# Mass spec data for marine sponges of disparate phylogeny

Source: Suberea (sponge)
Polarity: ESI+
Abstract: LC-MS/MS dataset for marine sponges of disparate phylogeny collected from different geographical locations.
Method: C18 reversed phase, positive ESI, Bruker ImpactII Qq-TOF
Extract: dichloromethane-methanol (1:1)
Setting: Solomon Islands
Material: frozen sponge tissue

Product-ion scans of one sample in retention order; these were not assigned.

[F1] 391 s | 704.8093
124.0873	18
167.0937	88
280.8647	17
292.8821	11
293.8963	12
294.8804	20
296.8788	9
376.9518	28
378.9493	77
379.9524	10
380.9476	28
671.8381	8
702.8149	65
704.8129	100

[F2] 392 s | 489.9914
96.0568	21
97.0645	13
110.0726	34
124.0882	100
125.0911	7
141.1150	23
167.0945	23
278.8871	4
487.9975	39
489.9953	83

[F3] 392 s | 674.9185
122.0725	28
167.0944	29
194.1055	20
278.8867	13
292.8837	51
294.8815	100
296.8796	47
348.0410	17
349.0403	34
350.0397	18
358.1774	12
503.9844	24
504.9826	32
505.9840	28

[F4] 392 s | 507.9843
96.0568	25
110.0725	28
122.0726	41
123.0793	12
124.0882	100
141.1148	23
167.0944	80
194.1058	18
278.8868	12
292.8838	18
294.8815	96
296.8797	64
505.9904	68
507.9882	43

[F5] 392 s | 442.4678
96.0567	11
97.0641	5
110.0724	9
124.0883	35
141.1156	5
167.0944	100
168.0976	7
294.8821	6
376.9536	4
378.9517	7
394.9650	6
396.9625	12
398.9606	6
442.4713	15

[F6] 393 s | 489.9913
96.0570	21
97.0647	12
110.0727	32
124.0885	100
125.0913	7
141.1153	20
167.0948	22
487.9984	35
489.9962	75

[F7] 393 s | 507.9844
96.0570	24
110.0728	23
122.0728	32
123.0795	10
124.0884	100
141.1154	21
167.0948	68
194.1062	14
278.8875	9
292.8845	14
294.8821	79
296.8802	53
505.9911	72
507.9894	39

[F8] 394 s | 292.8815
108.0571	5
125.0837	59
259.1951	4
277.2057	100
278.2084	5
292.8846	8

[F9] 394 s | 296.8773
83.0619	5
108.0569	7
125.0837	72
126.0867	6
259.1954	4
277.2059	100
278.2090	19
279.2202	5
294.8826	13
295.2156	6
296.8808	6

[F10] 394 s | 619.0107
124.0884	17
167.0949	32
276.8890	21
278.8867	38
280.8848	18
292.8842	50
294.8823	100
296.8805	44
350.1382	42
393.1451	35
462.0753	32
463.0737	60
464.0730	32
619.0175	47

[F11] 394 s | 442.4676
96.0571	12
97.0644	4
110.0726	12
124.0884	44
141.1152	9
167.0946	100
168.0968	8
294.8820	7
378.9515	8
394.9646	5
396.9617	8
442.4724	14

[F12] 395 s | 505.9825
96.0568	15
110.0723	19
122.0724	22
124.0880	100
125.0911	6
141.1147	36
167.0941	78
194.1054	16
292.8833	32
294.8813	65
296.8792	31
358.1763	7
503.9909	37
505.9893	76
